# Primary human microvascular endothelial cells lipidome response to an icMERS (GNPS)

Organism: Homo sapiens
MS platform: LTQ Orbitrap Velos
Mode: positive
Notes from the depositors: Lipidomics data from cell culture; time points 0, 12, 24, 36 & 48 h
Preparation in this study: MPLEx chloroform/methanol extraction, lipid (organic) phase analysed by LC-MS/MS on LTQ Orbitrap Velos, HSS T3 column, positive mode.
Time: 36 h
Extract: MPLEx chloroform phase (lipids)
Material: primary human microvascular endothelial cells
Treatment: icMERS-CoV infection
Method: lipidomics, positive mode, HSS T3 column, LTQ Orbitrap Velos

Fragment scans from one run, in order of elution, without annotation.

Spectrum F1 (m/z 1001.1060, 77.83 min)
278.1567 2
311.0758 4
356.3848 3
382.0369 3
390.9286 2
449.3066 3
451.3429 3
479.6606 5
559.4671 4
616.5414 3
621.8394 4
653.5111 2
661.7383 2
675.9465 2
701.8838 2
703.7853 2
730.0613 4
838.8240 4
940.9736 4
942.8410 3
955.2387 7
964.4045 3
966.1759 7
967.0140 7
983.1198 60
984.0332 57
985.6026 2
1001.1206 100

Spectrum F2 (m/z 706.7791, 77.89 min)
184.1527 3
282.3278 41
300.3239 14
328.3440 7
338.4084 63
339.4007 10
510.8024 3
538.7139 34
548.6782 76
549.7068 11
552.7228 10
576.7032 100
577.6970 31
578.7551 43
579.7299 8
594.8087 25
595.7867 9
604.8351 2
618.7771 17
619.7961 5
636.8956 2
646.7887 2
648.6516 7
662.7759 4
663.8535 2
671.4057 2
688.6459 6
689.6904 5

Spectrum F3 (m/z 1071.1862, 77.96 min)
239.2828 4
295.7294 3
309.3613 4
337.3533 3
356.4236 5
518.7399 4
587.5943 3
617.9058 3
619.2800 3
642.6237 3
714.8326 3
815.2034 3
817.3773 3
833.0076 5
843.3151 3
910.3065 3
917.3010 3
963.7559 3
1021.3127 4
1027.3519 3
1035.2083 4
1036.2822 8
1039.3075 5
1052.0087 3
1053.1974 38
1054.2537 82
1061.6865 4
1071.1881 100

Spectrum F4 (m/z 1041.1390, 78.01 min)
476.9176 3
519.6127 5
561.7833 3
630.8098 3
645.9068 4
730.1179 3
758.1498 3
759.0121 3
772.0570 7
773.0640 4
789.7217 4
801.0769 2
814.0338 5
859.0782 3
868.4963 3
884.1061 3
920.3148 3
943.1935 12
983.0135 4
984.1287 4
997.4075 2
1005.5787 13
1006.3733 15
1009.8411 6
1011.4490 12
1014.1589 3
1023.2963 50
1024.2931 100

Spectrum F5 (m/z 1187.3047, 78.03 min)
356.2960 4
613.4072 4
781.8519 7
848.8361 4
907.8410 4
922.7238 6
930.9560 7
1026.0167 9
1030.9556 9
1103.1713 6
1111.2714 5
1127.9883 6
1129.4259 5
1131.5239 14
1132.1682 14
1134.1776 7
1138.0740 12
1145.1777 16
1150.3656 8
1151.4490 6
1152.3900 17
1157.4391 6
1158.1010 5
1159.7737 4
1166.0570 5
1169.2917 100
1170.1322 24
1170.7738 5

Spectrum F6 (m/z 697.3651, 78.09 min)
193.1855 2
304.2869 5
305.2867 21
323.2935 100
337.3239 2
340.1044 23
395.4857 2
440.3376 2
452.4403 2
471.2794 2
509.5223 2
513.2302 2
518.6851 3
550.2711 2
566.9029 5
568.6022 2
580.6973 15
609.5307 2
637.5258 2
638.3928 2
639.5356 4
641.4539 2
653.5129 4
666.2929 3
678.8415 22
679.7512 23
680.5049 48
689.0233 3

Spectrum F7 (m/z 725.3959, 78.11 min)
208.2616 4
333.3483 26
340.1445 42
351.3740 100
361.2600 5
362.3842 4
364.3929 32
365.3354 19
435.4977 5
452.4042 4
527.6832 6
540.3545 5
543.6957 5
549.8675 4
577.9887 6
594.9017 11
608.8889 94
618.5555 3
624.4561 9
643.8704 4
660.3012 4
688.6418 5
690.5585 7
705.0800 6
706.9070 32
707.8418 62
708.6240 47
717.2327 13

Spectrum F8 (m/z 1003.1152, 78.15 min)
216.0881 5
239.2442 5
297.3641 5
324.4037 7
328.3569 7
421.1224 3
428.4833 7
480.6918 4
536.7515 4
549.4820 6
560.8347 4
652.0012 3
655.9479 4
681.7489 6
741.0146 7
749.8464 3
794.8853 4
840.1167 7
843.6746 5
852.0198 5
877.9553 4
932.0234 6
942.7765 7
968.0568 3
969.4592 6
977.6631 5
985.1266 49
986.2134 100

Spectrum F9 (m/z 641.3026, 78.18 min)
179.2193 1
267.2931 47
283.3502 2
296.3301 4
326.2469 3
340.0153 26
342.3139 3
353.3123 2
367.3439 2
389.2446 1
419.4179 1
440.4898 3
505.0049 1
521.5279 1
524.6818 4
538.6247 2
539.5720 2
569.0944 2
578.6876 1
583.4366 4
584.5137 2
599.9977 2
607.6797 1
614.5073 3
619.9322 2
623.0274 13
624.1957 100
625.2213 2

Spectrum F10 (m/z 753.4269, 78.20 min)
313.2637 8
325.1327 6
340.0727 24
362.4404 7
364.4137 22
365.3317 8
379.4048 100
390.2685 6
391.3589 15
392.3991 27
393.3835 21
406.4551 5
421.4825 4
459.6796 7
481.5116 4
606.8498 8
608.9552 8
622.8281 41
636.9743 33
648.4134 6
662.5419 4
695.8300 10
700.4133 8
719.1190 13
734.9134 22
735.9999 52
736.6252 48
741.2769 5

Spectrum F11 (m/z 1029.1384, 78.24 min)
211.2323 3
225.1810 3
253.2935 2
311.8604 1
378.9300 2
490.7558 1
560.4979 2
607.5810 2
648.4594 2
729.6452 2
742.9538 2
744.6094 2
760.7258 4
767.5732 2
774.7470 2
797.8120 2
913.1472 1
929.4525 4
936.0756 4
958.9061 2
969.2659 2
973.0911 3
982.3853 2
993.0154 2
993.9594 2
998.7316 6
1010.9129 21
1011.9877 100

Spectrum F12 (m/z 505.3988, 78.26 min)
104.1090 91
174.8208 86
319.2772 96
329.6584 100
411.7520 99
469.7201 88
